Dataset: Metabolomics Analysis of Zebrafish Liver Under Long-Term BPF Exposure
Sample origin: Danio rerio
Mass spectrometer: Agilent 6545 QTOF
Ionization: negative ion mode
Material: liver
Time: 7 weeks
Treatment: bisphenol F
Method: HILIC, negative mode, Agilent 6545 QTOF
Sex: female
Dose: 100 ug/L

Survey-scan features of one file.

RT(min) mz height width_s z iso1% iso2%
6.50 173.0 6.7e2 15 - - -
6.52 131.0 7.8e3 6 - - -
6.52 337.1 8.1e2 14 - - -
6.52 113.0 7.5e2 6 - - -
6.52 319.0 7.2e2 8 - - -
6.52 195.1 6.9e2 4 - - -
6.52 114.0 4.6e2 6 - - -
6.55 146.0 2.2e3 8 - - -
6.55 147.0 1.9e3 26 - - -
6.55 487.2 1.9e3 6 1 25 -
6.55 129.0 1.0e3 12 - - -
6.55 87.0 5.5e2 17 - - -
6.57 191.0 2.4e3 12 - - -
6.57 473.2 1.2e3 5 - - -
6.57 496.2 5.1e2 4 - - -
6.58 664.1 3.5e3 8 1 25 -
6.58 209.0 9.8e2 12 - - -
6.58 533.1 5.6e2 6 - - -
6.58 83.0 4.8e2 27 - - -
6.60 551.1 4.5e2 4 - - -
6.62 688.2 1.4e3 6 - - -
6.62 175.0 7.7e2 7 - - -
6.62 252.0 6.3e2 4 - - -
6.62 283.3 5.3e2 285 - - -
6.63 346.1 1.4e4 7 1 10 -
6.63 453.1 1.9e3 5 - - -
6.63 458.0 8.8e2 4 - - -
6.63 189.0 5.9e2 7 - - -
6.63 267.0 5.2e2 6 - - -
6.65 111.0 7.1e3 7 - - -
6.65 79.0 3.9e3 7 - - -
6.65 104.0 8.1e2 9 - - -
6.66 418.1 1.4e3 6 - - -
6.66 653.1 1.2e3 7 - - -
6.70 306.1 9.5e4 8 1 7 3
6.71 613.2 1.8e3 7 1 23 -
6.71 152.5 6.1e2 8 - - -
6.71 272.1 5.7e2 7 - - -
6.71 258.0 4.9e2 5 - - -
6.76 146.0 5.0e4 9 1 4 -
6.76 102.1 2.2e3 9 - - -
6.76 128.0 1.1e3 9 - - -
6.76 293.1 6.8e2 6 - - -
6.76 969.2 4.9e2 5 - - -
6.78 809.2 5.1e2 6 - - -
6.80 662.1 7.7e3 8 1 22 6
6.80 540.1 2.2e3 8 1 17 -
6.80 101.0 4.7e2 31 - - -
6.80 89.0 4.6e2 20 - - -
6.81 174.1 4.0e3 4 1 9 -
6.81 382.6 6.8e2 8 - - -
6.83 488.2 4.1e3 10 1 17 -
6.83 341.1 1.4e3 25 - - -
6.83 225.1 1.2e3 10 - - -
6.85 161.0 3.3e3 24 - - -
6.85 214.1 1.4e3 9 - - -
6.85 179.1 1.1e3 24 - - -
6.85 221.1 5.9e2 23 - - -
6.85 766.1 5.5e2 8 - - -
6.86 174.1 5.6e3 6 1 6 -
6.86 131.1 2.5e3 9 - - -
6.86 516.2 8.3e2 6 - - -
6.86 321.1 4.9e2 6 - - -
6.88 204.1 7.1e2 7 - - -
6.90 474.1 2.2e3 5 - - -
6.91 174.0 4.2e3 7 - - -
6.91 213.1 6.0e2 4 - - -
6.91 203.1 5.3e2 6 - - -
6.93 231.1 5.3e2 5 - - -
6.98 132.0 2.8e4 9 - - -
7.00 88.0 1.7e3 10 - - -
7.00 123.0 1.3e3 8 - - -
7.00 548.2 5.9e2 6 - - -
7.00 168.0 4.9e2 8 - - -
7.01 244.1 1.3e4 8 1 7 -
7.01 97.0 1.2e4 9 - - -
7.01 182.1 3.4e3 9 - - -
7.01 167.0 8.2e2 7 - - -
7.01 103.0 8.0e2 10 - - -
7.01 124.0 4.8e2 7 - - -
7.03 79.0 2.0e3 12 - - -
7.03 168.0 1.3e3 10 - - -
7.03 96.0 1.3e3 8 - - -
7.03 228.1 1.3e3 9 - - -
7.05 117.0 2.5e3 3 - - -
7.05 154.1 1.5e3 10 - - -
7.08 117.0 3.9e3 6 - - -
7.08 179.1 7.2e2 17 - - -
7.10 84.0 4.7e3 510 - - -
7.13 171.0 1.3e4 7 - - -
7.13 343.0 1.9e3 5 - - -
7.13 209.0 7.9e2 7 - - -
7.15 327.0 5.1e2 5 - - -
7.16 134.0 5.9e2 9 - - -
7.16 194.9 5.3e2 13 - - -
7.16 83.0 5.2e2 24 - - -
7.18 147.0 4.4e3 8 - - -
7.18 229.0 8.0e2 8 - - -
7.18 495.0 5.0e2 5 - - -
7.18 129.0 4.9e2 5 - - -
7.20 323.0 3.0e3 7 - - -
7.21 558.1 1.5e3 8 1 23 -
7.23 145.0 6.9e3 7 1 6 -
7.23 101.0 1.5e3 9 - - -
7.23 270.0 4.4e2 7 - - -
7.25 171.0 1.6e3 8 - - -
7.25 189.1 8.6e2 8 - - -
7.25 169.0 6.8e2 9 - - -
7.25 649.2 4.6e2 4 - - -
7.29 487.1 7.7e2 8 - - -
7.31 224.0 4.9e2 11 - - -
7.33 606.1 1.6e4 7 1 14 3
7.34 190.0 2.9e3 8 - - -
7.34 172.0 1.7e3 9 - - -
7.34 154.0 5.7e2 8 - - -
7.36 210.0 2.3e3 7 - - -
7.38 347.0 2.2e4 8 1 9 -
7.39 851.2 5.4e2 7 - - -
7.41 426.0 6.3e3 9 1 11 -
7.43 503.2 6.2e3 18 1 20 4
7.43 341.1 3.2e3 18 1 13 -
7.43 161.0 2.0e3 20 - - -
7.43 443.1 6.1e2 18 - - -
7.44 425.1 6.2e2 17 - - -
7.48 445.0 4.9e2 6 - - -
7.49 601.1 7.1e2 9 - - -
7.53 140.0 1.1e3 10 - - -
7.53 196.9 8.5e2 12 - - -
7.54 194.9 1.8e3 12 - - -
7.54 292.9 1.4e3 10 - - -
7.54 221.0 4.4e2 6 - - -
7.56 97.0 1.0e4 16 - - -
7.56 79.0 2.7e3 17 - - -
7.56 91.0 1.8e3 30 - - -
7.56 231.0 1.0e3 9 - - -
7.56 71.0 7.4e2 11 - - -
7.56 89.0 5.4e2 19 - - -
7.59 133.0 7.4e4 12 1 3 6
7.59 115.0 3.5e3 13 - - -
7.61 196.0 8.6e2 8 - - -
7.61 305.0 5.3e2 6 - - -
7.63 207.0 4.4e3 9 1 9 -
7.63 153.0 1.9e3 9 - - -
7.66 259.0 2.6e3 14 - - -
7.66 357.0 1.2e3 10 - - -
7.76 163.0 5.7e2 28 - - -
7.79 289.0 1.7e3 8 - - -
7.81 91.0 1.8e3 12 - - -
7.81 221.1 1.6e3 10 - - -
7.84 565.0 1.7e4 7 1 11 3
7.89 665.2 3.7e3 17 1 30 -
7.92 403.0 9.2e2 11 - - -
7.94 362.1 1.5e3 8 - - -
7.94 151.0 4.4e2 6 - - -
7.96 169.0 2.1e4 8 1 4 4
7.99 149.0 6.3e2 13 - - -
8.01 185.0 1.6e3 8 - - -
8.01 554.1 4.7e2 5 - - -
8.01 528.0 4.3e2 15 - - -
8.04 506.0 7.5e3 13 1 10 -
8.07 259.0 5.9e3 9 1 10 -
8.07 519.1 9.7e2 7 - - -
8.09 357.0 5.1e3 7 1 7 9
8.12 139.0 2.7e3 9 - - -
8.19 173.0 1.1e3 9 - - -
8.19 351.1 1.1e3 8 - - -
8.22 283.0 1.1e3 17 - - -
8.24 80.0 7.2e2 17 - - -
8.26 97.0 3.1e4 15 - - -
8.26 194.9 2.0e4 10 1 2 7
8.26 174.9 1.4e3 17 - - -
8.26 99.0 1.2e3 15 - - -
8.31 264.9 4.0e3 7 - - -
8.31 371.5 1.3e3 9 - - -
8.31 744.1 1.2e3 9 1 26 -
8.31 176.9 5.3e2 6 - - -
8.32 167.0 3.7e3 9 - - -
8.32 79.0 1.6e3 10 - - -
8.32 588.1 4.5e2 6 - - -
8.34 252.9 6.6e2 16 - - -
8.36 91.0 1.6e3 8 - - -
8.36 270.9 1.1e3 7 - - -
8.37 89.0 2.6e3 19 - - -
8.37 245.0 6.2e2 9 - - -
8.41 83.0 5.6e2 47 - - -
8.42 116.9 8.3e2 33 - - -
8.47 173.0 1.1e3 9 - - -
8.49 189.0 2.6e3 10 - - -
8.49 194.9 1.1e3 25 - - -
8.52 483.0 4.5e2 14 - - -
8.57 442.0 6.5e2 9 - - -
8.59 611.1 3.9e3 8 1 22 11
8.59 305.1 1.1e3 9 - - -
8.74 91.0 1.7e3 25 - - -
8.85 101.0 5.4e3 11 - - -
8.85 145.0 1.1e3 14 - - -
8.92 182.9 1.5e3 5 - - -
8.97 75.0 8.4e2 11 - - -
8.99 117.0 4.1e4 10 1 1 6
8.99 73.0 1.2e4 11 - - -
8.99 198.9 5.4e3 8 - - -
8.99 236.9 2.3e3 8 - - -
8.99 298.9 1.1e3 7 - - -
8.99 200.9 7.8e2 8 - - -
8.99 336.8 6.9e2 7 - - -
8.99 156.9 5.7e2 8 - - -
9.00 161.0 1.3e4 10 1 2 7
9.00 154.9 3.8e3 8 - - -
9.00 579.0 1.1e3 10 - - -
9.00 238.9 5.8e2 6 - - -
9.00 260.9 4.7e2 10 - - -
9.02 276.9 5.1e2 9 - - -
9.04 220.9 1.9e3 11 - - -
9.04 320.8 5.3e2 8 - - -
9.05 138.9 4.2e3 12 - - -
9.07 182.9 4.1e3 11 - - -
9.09 204.9 1.7e3 10 - - -
9.12 167.0 2.0e3 10 - - -
9.14 101.0 1.6e4 13 - - -
9.14 123.0 3.4e3 10 - - -
9.14 145.0 2.6e3 14 - - -
9.14 188.9 7.7e2 8 - - -
9.19 91.0 1.6e3 13 - - -
9.27 145.1 1.7e3 10 - - -
9.28 91.0 1.4e3 9 - - -
9.37 173.1 1.6e3 10 - - -
9.45 320.1 1.2e3 8 - - -
9.53 194.9 5.8e2 100 - - -
9.82 77.0 5.3e2 132 - - -
10.00 95.0 6.5e3 259 - - -
10.10 173.0 1.6e3 89 - - -
10.33 104.0 1.2e3 243 - - -
10.63 96.0 4.4e2 144 - - -
10.91 133.0 4.5e2 201 - - -
12.20 191.0 1.2e3 255 - - -
13.79 175.0 5.5e3 258 - - -
13.84 156.9 8.3e2 251 - - -
13.86 97.0 1.1e3 135 - - -
15.95 77.0 4.6e2 15 - - -
15.97 83.0 6.6e2 73 - - -
15.98 154.9 5.0e2 5 - - -
16.02 249.0 5.4e4 5 - - -
16.02 337.9 3.3e3 5 - - -
16.08 119.0 4.0e4 6 - - -
16.08 966.0 6.0e3 12 1 20 -
16.68 119.0 1.5e4 12 - - -
17.03 119.0 1.4e4 9 - - -
17.63 119.0 1.4e4 10 - - -
17.88 119.0 1.3e4 12 - - -
17.97 119.0 1.3e4 8 - - -
18.23 119.0 1.3e4 14 - - -
18.38 119.0 1.3e4 8 - - -
18.84 119.0 1.3e4 5 - - -
18.84 85.0 4.3e2 47 - - -
18.89 119.0 1.3e4 8 - - -
19.04 119.0 1.3e4 4 - - -
19.14 119.0 1.3e4 9 - - -
19.27 119.0 1.3e4 10 - - -
19.47 119.0 1.3e4 15 - - -
19.74 119.0 1.3e4 11 - - -
19.90 119.0 1.2e4 7 - - -
19.97 119.0 1.3e4 9 - - -
20.14 119.0 1.3e4 14 - - -
20.55 119.0 1.3e4 20 - - -
20.75 119.0 1.3e4 19 - - -
21.14 119.0 1.2e4 7 - - -
21.24 119.0 1.2e4 5 - - -
21.30 119.0 1.2e4 16 - - -
21.57 119.0 1.2e4 6 - - -
21.84 119.0 1.2e4 7 - - -
22.22 119.0 1.3e4 20 - - -
22.49 119.0 1.2e4 7 - - -
22.64 119.0 1.3e4 21 - - -
23.06 119.0 1.2e4 4 - - -
23.22 119.0 1.2e4 8 - - -
23.36 119.0 1.2e4 11 - - -
23.54 119.0 1.2e4 4 - - -
23.62 119.0 1.3e4 11 - - -
23.84 119.0 1.3e4 9 - - -
